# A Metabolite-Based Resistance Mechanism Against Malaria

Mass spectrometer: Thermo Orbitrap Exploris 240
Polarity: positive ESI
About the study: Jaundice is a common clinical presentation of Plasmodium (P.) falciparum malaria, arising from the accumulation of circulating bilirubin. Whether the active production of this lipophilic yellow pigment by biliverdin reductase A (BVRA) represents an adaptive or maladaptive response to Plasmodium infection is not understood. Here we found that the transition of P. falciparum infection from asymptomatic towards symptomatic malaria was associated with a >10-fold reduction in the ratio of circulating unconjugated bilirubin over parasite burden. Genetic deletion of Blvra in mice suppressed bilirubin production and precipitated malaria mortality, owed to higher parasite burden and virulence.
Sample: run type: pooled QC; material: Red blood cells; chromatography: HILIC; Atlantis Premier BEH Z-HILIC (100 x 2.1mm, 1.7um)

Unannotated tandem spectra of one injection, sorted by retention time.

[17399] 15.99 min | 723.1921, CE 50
strong (>30%): 84.081 86.966 110.071 208.150 401.095

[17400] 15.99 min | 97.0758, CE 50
strong (>30%): 97.076
medium (5-30%): 43.330 48.322 67.248 69.547

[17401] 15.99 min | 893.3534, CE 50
strong (>30%): 417.891 423.619 484.893

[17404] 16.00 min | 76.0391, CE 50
strong (>30%): 41.076 48.114 51.184 53.831 54.351 66.298 73.784 73.957 76.039

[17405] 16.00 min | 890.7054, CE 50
strong (>30%): 611.285

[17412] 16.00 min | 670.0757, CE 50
strong (>30%): 231.045 233.086 293.955 449.352

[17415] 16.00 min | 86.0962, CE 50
strong (>30%): 86.096
medium (5-30%): 59.931

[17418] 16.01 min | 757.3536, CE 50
strong (>30%): 84.081 86.096 110.071 120.081 129.103
medium (5-30%): 286.033 451.221 693.164

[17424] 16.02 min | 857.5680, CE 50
strong (>30%): 832.746

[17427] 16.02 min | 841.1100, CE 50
strong (>30%): 766.037 825.767 838.892

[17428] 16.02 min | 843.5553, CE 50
strong (>30%): 431.721 458.305 562.676 734.736 761.025

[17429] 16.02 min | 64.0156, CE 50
strong (>30%): 40.751 45.709 48.508

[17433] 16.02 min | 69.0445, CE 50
strong (>30%): 69.045
medium (5-30%): 56.417 67.289

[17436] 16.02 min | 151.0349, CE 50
strong (>30%): 45.033
medium (5-30%): 43.593 115.756

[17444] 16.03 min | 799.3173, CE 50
strong (>30%): 410.557 469.448 470.231 482.800 522.727 532.994 542.246 569.916 579.805 590.775 676.129 698.546 719.324 721.510

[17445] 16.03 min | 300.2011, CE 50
strong (>30%): 59.801 89.060

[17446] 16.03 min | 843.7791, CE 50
strong (>30%): 404.120 409.777 421.268 429.520 452.725 469.960 493.929 518.390 521.550 589.058 649.222 698.768 718.657 725.853 796.510 815.073 825.917 837.513

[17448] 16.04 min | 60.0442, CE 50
strong (>30%): 43.018 60.044
weak (<5%): 42.034

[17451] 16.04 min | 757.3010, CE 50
strong (>30%): 84.081 86.096 110.071 120.081 147.126 182.152
medium (5-30%): 83.060 147.142 254.224 314.236

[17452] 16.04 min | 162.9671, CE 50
strong (>30%): 43.892 44.732 45.001 47.258 47.630 56.020

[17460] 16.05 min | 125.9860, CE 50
strong (>30%): 44.432 55.626 64.800 84.960 87.509 87.651 89.971

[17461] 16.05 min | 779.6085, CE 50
strong (>30%): 407.190 411.311 412.340 485.738 488.370 506.796 572.648 618.739 632.821 637.561 644.454 661.141 668.127 731.312

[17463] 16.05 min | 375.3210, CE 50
strong (>30%): 50.548 140.689 157.477 300.177

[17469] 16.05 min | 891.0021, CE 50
strong (>30%): 459.582 840.574

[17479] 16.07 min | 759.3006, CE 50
strong (>30%): 409.279

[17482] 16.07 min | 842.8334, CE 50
strong (>30%): 110.071
medium (5-30%): 95.775 114.775 120.081 129.102 147.505

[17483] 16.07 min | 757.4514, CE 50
strong (>30%): 84.081 110.071 120.081
medium (5-30%): 83.061

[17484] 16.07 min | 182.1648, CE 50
strong (>30%): 72.003 75.228 81.575 81.683 139.123 173.001 179.335

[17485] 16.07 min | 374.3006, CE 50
strong (>30%): 50.954 57.117 181.514 251.882 272.300

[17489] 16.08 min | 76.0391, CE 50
strong (>30%): 56.229 76.039

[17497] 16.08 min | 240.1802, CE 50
strong (>30%): 59.539 61.673 65.135 75.278 77.861 86.715 139.649 148.973 188.018

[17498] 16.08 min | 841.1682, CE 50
strong (>30%): 867.459 892.279 1098.633 1346.862 2522.507

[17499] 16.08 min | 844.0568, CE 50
strong (>30%): 844.544 1018.081 1271.201 1799.570 1821.138

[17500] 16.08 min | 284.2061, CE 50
strong (>30%): 54.822 78.150 84.805 113.434 119.344 137.626

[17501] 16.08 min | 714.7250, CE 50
strong (>30%): 456.537 479.052

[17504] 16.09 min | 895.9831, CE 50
strong (>30%): 110.072 120.081 129.102
medium (5-30%): 186.152

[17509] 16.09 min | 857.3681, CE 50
strong (>30%): 712.177 780.309

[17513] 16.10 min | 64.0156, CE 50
strong (>30%): 40.056 40.435 41.472 43.587 45.266 46.786 46.867 47.655 49.777 50.661 51.248 52.038 54.327 54.377 56.244 56.326 56.398 57.903

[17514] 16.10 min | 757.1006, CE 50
strong (>30%): 647.944 675.184

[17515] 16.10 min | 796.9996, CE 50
strong (>30%): 421.562 569.789

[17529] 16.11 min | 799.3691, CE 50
strong (>30%): 506.376 559.579 670.863 676.303

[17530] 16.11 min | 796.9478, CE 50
strong (>30%): 539.497 621.998

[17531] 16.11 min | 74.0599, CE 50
strong (>30%): 46.065
medium (5-30%): 74.060

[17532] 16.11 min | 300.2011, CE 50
strong (>30%): 52.631 54.743 67.608 84.152 153.455

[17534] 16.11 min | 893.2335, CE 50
strong (>30%): 601.044 654.358

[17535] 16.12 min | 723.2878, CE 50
strong (>30%): 84.081 86.096 110.071 120.935 221.025

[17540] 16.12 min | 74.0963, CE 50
strong (>30%): 74.096
medium (5-30%): 46.065

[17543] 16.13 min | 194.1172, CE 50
strong (>30%): 135.044 194.118
medium (5-30%): 58.065 107.050

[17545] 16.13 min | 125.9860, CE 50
strong (>30%): 41.454 41.735 74.179 75.464 78.365 82.115 84.960 108.044

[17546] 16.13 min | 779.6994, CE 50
strong (>30%): 467.785

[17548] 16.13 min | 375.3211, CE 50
strong (>30%): 60.911 63.322 121.257 124.822 149.330

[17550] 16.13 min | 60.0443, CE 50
strong (>30%): 43.018 60.044
weak (<5%): 42.034

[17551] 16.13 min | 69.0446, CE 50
strong (>30%): 69.045
medium (5-30%): 45.804 48.769 56.892 62.587

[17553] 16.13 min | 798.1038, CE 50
strong (>30%): 84.081 86.097 110.071 281.966 306.185 363.831

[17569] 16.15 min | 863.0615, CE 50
strong (>30%): 110.072 129.103 155.401 165.593 211.431

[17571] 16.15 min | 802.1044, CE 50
strong (>30%): 84.081 86.096 110.071
medium (5-30%): 129.101 429.704

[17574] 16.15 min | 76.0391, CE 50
strong (>30%): 40.326 41.466 64.965 68.025 76.039

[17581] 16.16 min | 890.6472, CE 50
strong (>30%): 3011.364 4947.136

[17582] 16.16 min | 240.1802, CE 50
strong (>30%): 53.214 102.121 115.924

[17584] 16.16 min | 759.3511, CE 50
strong (>30%): 630.599
